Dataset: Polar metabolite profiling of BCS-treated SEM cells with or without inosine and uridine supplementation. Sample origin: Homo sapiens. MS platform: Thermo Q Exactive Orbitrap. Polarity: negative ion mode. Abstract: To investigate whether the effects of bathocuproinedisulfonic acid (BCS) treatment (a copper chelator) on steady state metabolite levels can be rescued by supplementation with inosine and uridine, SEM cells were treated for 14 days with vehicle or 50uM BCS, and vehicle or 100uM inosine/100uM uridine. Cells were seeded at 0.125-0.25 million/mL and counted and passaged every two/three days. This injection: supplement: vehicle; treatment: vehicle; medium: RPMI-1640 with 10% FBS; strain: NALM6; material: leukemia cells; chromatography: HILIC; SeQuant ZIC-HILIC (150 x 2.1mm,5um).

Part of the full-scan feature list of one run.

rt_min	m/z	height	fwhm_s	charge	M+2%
0.38	94.981	4.0e6	13	-	-
0.64	94.981	3.6e6	6	-	-
1.16	94.981	3.8e6	36	-	-
1.56	94.981	3.8e6	8	-	-
1.87	283.264	9.6e6	17	1	-
1.89	255.233	1.5e7	21	1	-
1.89	227.202	1.4e7	19	1	-
1.89	820.574	3.5e6	41	1	-
1.89	792.543	2.6e6	32	1	29
1.89	846.592	2.3e6	23	1	-
1.91	885.554	4.5e6	25	1	-
1.91	788.549	2.7e6	25	1	-
1.99	260.992	3.0e6	25	1	-
1.99	423.020	2.7e6	23	-	-
1.99	379.027	2.1e6	24	-	-
1.99	420.033	2.1e6	23	-	-
2.01	847.005	1.2e8	19	1	26
2.01	94.114	5.6e6	19	-	-
2.01	265.029	4.8e6	24	-	-
2.01	378.981	3.3e6	24	-	-
2.01	275.979	3.1e6	24	-	-
2.01	94.113	2.0e6	19	-	-
2.03	226.018	1.5e8	24	1	4
2.03	153.998	9.8e7	25	1	4
2.03	152.990	1.3e7	24	1	6
2.05	422.996	6.3e8	24	1	8
2.05	379.007	5.5e8	24	1	9
2.05	333.014	7.5e7	24	1	11
2.05	306.985	5.0e7	24	1	9
2.05	350.975	4.2e7	24	1	10
2.05	242.013	3.0e7	24	1	5
2.05	332.006	8.8e6	23	-	-
2.05	454.968	7.2e6	23	-	-
2.05	349.009	6.5e6	24	1	12
2.05	259.984	2.0e6	22	-	-
2.06	408.981	7.1e6	22	1	17
2.06	364.990	5.2e6	21	1	19
2.06	180.014	3.6e6	24	-	-
2.06	832.987	2.4e6	19	1	-
2.08	276.988	3.4e6	24	-	-
2.08	347.034	2.8e6	23	-	-
2.08	374.245	2.0e6	25	-	-
2.10	224.003	2.2e6	24	-	-
2.12	151.982	1.9e6	24	-	-
2.14	157.125	4.6e6	15	1	-
2.14	336.327	2.5e6	29	1	-
2.20	242.177	1.3e7	14	1	-
2.20	192.050	2.2e6	18	1	-
2.22	333.091	1.9e6	15	1	-
2.24	228.161	3.7e6	10	1	-
2.26	94.981	4.4e6	92	-	-
2.29	214.146	1.8e6	7	-	-
2.33	274.003	2.5e6	5	-	-
2.35	129.057	4.3e6	6	-	-
2.35	135.058	3.2e6	5	1	-
2.39	703.999	4.9e6	12	1	15
2.41	155.987	1.1e7	9	1	32
2.41	129.057	5.1e6	9	1	-
2.41	135.058	4.7e6	9	1	-
2.41	236.003	3.4e6	10	-	-
2.41	192.014	2.2e6	10	1	-
2.43	161.037	2.0e6	9	1	-
2.43	199.977	1.9e6	12	-	-
2.62	190.055	1.9e6	18	-	-
2.68	646.987	6.9e6	31	1	15
2.75	121.031	2.1e6	17	-	-
2.75	106.042	1.9e6	8	-	-
2.79	138.987	2.7e6	8	-	-
2.81	126.970	3.6e6	6	-	-
2.85	178.993	1.2e7	39	-	-
2.85	148.995	6.8e6	39	-	-
2.85	106.042	2.5e6	5	-	-
2.87	458.909	1.2e7	23	1	17
2.91	110.992	1.1e7	7	-	-
3.00	426.937	2.5e8	21	1	13
3.00	110.992	2.0e7	6	-	-
3.00	126.970	1.1e7	12	-	-
3.00	292.964	1.1e7	31	1	-
3.00	338.958	7.8e6	22	-	-
3.00	365.975	6.7e6	17	1	14
3.00	185.965	4.8e6	38	1	11
3.00	139.990	2.2e6	5	-	-
3.02	228.951	1.3e7	38	1	-
3.02	382.947	3.6e6	24	-	-
3.04	289.954	3.8e6	30	-	-
3.06	154.964	3.0e7	41	1	11
3.06	142.964	3.6e6	32	-	-
3.06	123.010	2.9e6	31	-	-
3.08	184.962	6.8e7	41	-	-
3.08	822.913	7.6e6	24	1	30
3.08	186.958	7.1e6	33	-	-
3.08	381.970	2.4e6	17	-	-
3.10	155.994	5.6e6	6	-	-
3.10	410.960	4.2e6	20	-	-
3.10	136.005	2.5e6	34	-	-
3.10	170.959	1.9e6	45	-	-
3.10	94.996	1.8e6	7	-	-
3.12	151.982	4.5e6	9	-	-
3.12	294.960	2.2e6	18	-	-
3.14	139.991	1.2e7	8	-	-
3.14	126.970	1.2e7	22	-	-
3.14	395.174	2.6e6	7	-	-
3.14	291.956	2.0e6	28	-	-
3.16	218.104	2.2e6	11	-	-
3.18	818.972	3.0e6	15	-	-
3.18	87.996	1.9e6	9	-	-
3.18	416.947	1.8e6	9	-	-
3.20	106.997	2.8e6	10	-	-
3.20	153.990	1.9e6	15	-	-
3.23	306.967	2.2e6	14	-	-
3.25	82.996	3.3e6	67	-	-
3.25	87.996	2.9e6	5	-	-
3.27	110.992	4.8e7	16	-	-
3.27	258.008	2.3e6	9	-	-
3.27	138.993	2.3e6	11	-	-
3.27	278.983	2.0e6	17	-	-
3.29	258.004	2.8e6	14	-	-
3.31	394.923	2.4e6	18	-	-
3.33	394.762	3.5e6	55	-	-
3.33	87.996	3.2e6	6	-	-
3.33	138.970	2.5e6	33	-	-
3.33	153.989	2.3e6	7	-	-
3.35	257.959	3.2e6	14	-	-
3.35	307.002	2.6e6	18	-	-
3.37	261.974	4.1e6	15	-	-
3.37	152.985	2.5e6	23	-	-
3.41	110.992	5.4e7	8	-	-
3.43	151.982	7.3e6	32	-	-
3.43	258.012	2.5e6	10	-	-
3.43	395.022	1.9e6	10	-	-
3.44	395.007	2.6e6	5	-	-
3.46	129.021	5.3e6	13	-	-
3.46	106.997	4.5e6	5	-	-
3.46	87.996	3.7e6	10	-	-
3.48	258.093	6.9e6	8	-	-
3.50	257.959	4.7e6	83	-	-
3.50	258.008	3.9e6	6	-	-
3.50	154.996	2.2e6	55	-	-
3.54	124.995	1.2e7	107	-	-
3.54	305.970	6.8e6	91	-	-
3.54	138.981	3.0e6	29	-	-
3.54	153.990	2.5e6	15	-	-
3.54	258.025	2.1e6	20	-	-
3.56	140.983	1.8e7	26	-	-
3.56	170.996	1.0e7	99	-	-
3.56	94.996	5.5e6	33	-	-
3.58	213.992	1.7e7	99	-	-
3.58	106.997	5.1e6	12	-	-
3.58	168.047	2.9e6	8	-	-
3.58	394.915	2.9e6	8	-	-
3.58	109.985	1.9e6	25	-	-
3.60	107.992	6.9e6	37	-	-
3.60	229.959	6.7e6	60	-	-
3.60	257.955	4.0e6	7	-	-
3.60	155.977	2.3e6	32	-	-
3.62	258.004	4.7e6	49	-	-
3.62	202.988	3.4e6	82	-	-
3.64	262.983	3.0e6	21	-	-
3.64	139.024	2.6e6	39	-	-
3.66	234.985	3.3e6	55	-	-
3.66	153.990	2.6e6	6	-	-
3.66	194.012	1.9e6	7	-	-
3.67	174.003	3.8e6	33	-	-
3.71	229.016	2.8e6	81	-	-
3.71	175.976	1.8e6	25	-	-
3.71	199.991	1.8e6	14	-	-
3.73	122.992	6.0e7	43	-	-
3.73	227.005	2.0e7	97	-	-
3.73	199.983	7.9e6	104	-	-
3.73	275.972	6.0e6	90	-	-
3.73	232.993	5.1e6	57	-	-
3.73	138.982	2.7e6	9	-	-
3.75	110.992	5.8e7	10	-	-
3.75	260.980	3.8e7	101	-	-
3.75	154.986	1.2e7	52	-	-
3.75	201.993	6.6e6	82	-	-
3.75	258.008	2.8e6	16	-	-
3.75	164.019	2.4e6	51	-	-
3.77	106.997	5.8e6	11	-	-
3.77	206.991	3.4e6	76	-	-
3.77	189.980	2.4e6	68	-	-
3.79	168.985	1.0e7	105	-	-
3.79	124.000	5.8e6	46	-	-
3.81	155.994	1.1e7	40	-	-
3.81	395.180	4.4e6	17	-	-
3.83	258.000	8.3e6	99	-	-
3.83	273.969	2.1e6	13	-	-
3.85	151.982	8.9e6	18	-	-
3.85	306.967	5.3e6	54	-	-
3.85	258.011	3.1e6	17	-	-
3.85	153.989	2.4e6	9	-	-
3.87	152.986	2.7e6	41	-	-
3.88	110.992	5.8e7	7	-	-
3.88	87.885	1.9e7	32	-	-
3.88	352.971	1.8e7	99	-	-
3.88	228.013	1.5e7	107	-	-
3.88	193.008	1.1e7	100	-	-
3.88	215.988	2.0e6	17	-	-
3.90	257.981	3.1e9	101	1	10
3.90	138.987	4.5e8	100	-	-
